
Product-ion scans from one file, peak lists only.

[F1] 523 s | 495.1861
107.048  100, 119.051  17, 121.063  38, 193.082  15, 213.093  39,
225.092  37, 239.090  19, 299.130  46, 345.133  41, 398.029  29
